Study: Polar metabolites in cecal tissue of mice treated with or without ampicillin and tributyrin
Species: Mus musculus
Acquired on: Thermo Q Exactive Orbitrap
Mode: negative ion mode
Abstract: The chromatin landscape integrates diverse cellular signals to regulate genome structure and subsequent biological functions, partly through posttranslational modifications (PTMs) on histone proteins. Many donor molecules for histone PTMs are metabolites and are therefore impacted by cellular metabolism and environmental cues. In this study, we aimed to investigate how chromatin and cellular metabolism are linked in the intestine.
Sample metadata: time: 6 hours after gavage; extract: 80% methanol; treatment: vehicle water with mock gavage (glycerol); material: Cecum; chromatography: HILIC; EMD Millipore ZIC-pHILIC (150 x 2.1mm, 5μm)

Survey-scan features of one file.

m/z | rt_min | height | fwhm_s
172.063 | 6.99 | 7.6e4 | 11
94.005 | 6.99 | 7.4e4 | 17
162.067 | 6.99 | 6.8e4 | 21
198.078 | 6.99 | 6.8e4 | 19
84.020 | 6.99 | 6.6e4 | 17
213.089 | 6.99 | 6.2e4 | 8
97.004 | 6.99 | 6.1e4 | 19
120.020 | 6.99 | 6.1e4 | 24
161.083 | 6.99 | 6.0e4 | 28
138.031 | 6.99 | 5.8e4 | 11
104.026 | 6.99 | 5.7e4 | 26
152.047 | 6.99 | 5.5e4 | 41
113.036 | 6.99 | 5.5e4 | 28
189.078 | 6.99 | 5.5e4 | 19
119.025 | 6.99 | 5.3e4 | 11
164.047 | 6.99 | 5.1e4 | 21
185.083 | 6.99 | 5.0e4 | 11
119.061 | 6.99 | 4.9e4 | 19
135.031 | 6.99 | 4.6e4 | 19
94.041 | 6.99 | 4.5e4 | 17
160.063 | 6.99 | 4.5e4 | 10
115.015 | 6.99 | 4.4e4 | 13
191.057 | 6.99 | 4.4e4 | 17
166.062 | 6.99 | 4.3e4 | 19
117.020 | 6.99 | 4.3e4 | 15
307.072 | 7.02 | 7.8e4 | 19
177.078 | 7.02 | 6.8e4 | 21
279.127 | 7.02 | 4.7e4 | 17
501.323 | 7.02 | 1.7e5 | 102
114.936 | 7.05 | 1.2e5 | 10
178.054 | 7.05 | 6.1e4 | 25
583.314 | 7.06 | 6.7e4 | 24
676.349 | 7.06 | 5.0e4 | 19
146.036 | 7.11 | 4.8e4 | 25
466.102 | 7.12 | 4.4e5 | 17
465.106 | 7.12 | 1.2e5 | 17
502.326 | 7.12 | 5.8e4 | 96
72.993 | 7.14 | 2.7e5 | 17
146.028 | 7.14 | 1.6e5 | 22
93.010 | 7.14 | 8.2e4 | 11
177.023 | 7.14 | 7.6e4 | 24
190.073 | 7.14 | 5.2e4 | 21
176.039 | 7.17 | 1.6e5 | 24
277.093 | 7.17 | 5.4e4 | 19
79.957 | 7.17 | 5.3e4 | 11
60.931 | 7.17 | 4.8e4 | 36
581.279 | 7.18 | 1.0e5 | 26
239.997 | 7.21 | 1.8e5 | 17
136.991 | 7.21 | 1.2e5 | 26
213.998 | 7.21 | 1.1e5 | 22
249.150 | 7.21 | 7.8e4 | 38
334.077 | 7.21 | 6.0e4 | 24
143.035 | 7.21 | 5.2e4 | 99
119.035 | 7.21 | 4.7e4 | 19
529.284 | 7.21 | 1.1e5 | 20
637.161 | 7.21 | 5.9e4 | 26
674.335 | 7.21 | 5.4e4 | 17
114.936 | 7.24 | 1.5e5 | 19
170.997 | 7.24 | 7.7e4 | 32
229.144 | 7.24 | 6.8e4 | 24
230.140 | 7.24 | 5.4e4 | 20
134.097 | 7.24 | 5.3e4 | 7
146.046 | 7.24 | 4.7e4 | 57
280.236 | 7.24 | 4.6e4 | 54
674.378 | 7.24 | 3.0e5 | 20
555.169 | 7.24 | 7.9e4 | 22
61.008 | 7.27 | 1.6e5 | 6
144.067 | 7.27 | 9.0e4 | 30
160.098 | 7.27 | 4.4e4 | 11
690.328 | 7.27 | 3.2e5 | 26
766.404 | 7.27 | 1.4e5 | 17
808.270 | 7.27 | 1.3e5 | 17
571.142 | 7.27 | 5.1e4 | 22
82.041 | 7.30 | 4.6e5 | 72
68.014 | 7.30 | 3.5e5 | 13
91.030 | 7.30 | 2.3e5 | 9
66.010 | 7.30 | 2.1e5 | 11
213.006 | 7.30 | 2.0e5 | 20
188.093 | 7.30 | 1.8e5 | 19
186.150 | 7.30 | 1.1e5 | 19
121.041 | 7.30 | 8.0e4 | 55
232.155 | 7.30 | 7.8e4 | 15
175.063 | 7.30 | 7.5e4 | 11
354.142 | 7.30 | 7.2e4 | 13
79.957 | 7.30 | 7.0e4 | 13
116.025 | 7.30 | 6.6e4 | 11
276.145 | 7.30 | 5.9e4 | 17
108.040 | 7.30 | 5.2e4 | 9
267.086 | 7.30 | 5.0e4 | 17
94.041 | 7.30 | 4.6e4 | 7
187.062 | 7.30 | 4.3e4 | 48
497.237 | 7.30 | 2.6e5 | 15
764.334 | 7.30 | 1.7e5 | 15
504.222 | 7.30 | 1.7e5 | 22
713.353 | 7.30 | 1.1e5 | 19
690.373 | 7.30 | 9.8e4 | 20
646.346 | 7.30 | 9.4e4 | 19
453.248 | 7.30 | 5.7e4 | 15
768.419 | 7.30 | 5.6e4 | 20
181.995 | 7.33 | 4.5e5 | 22
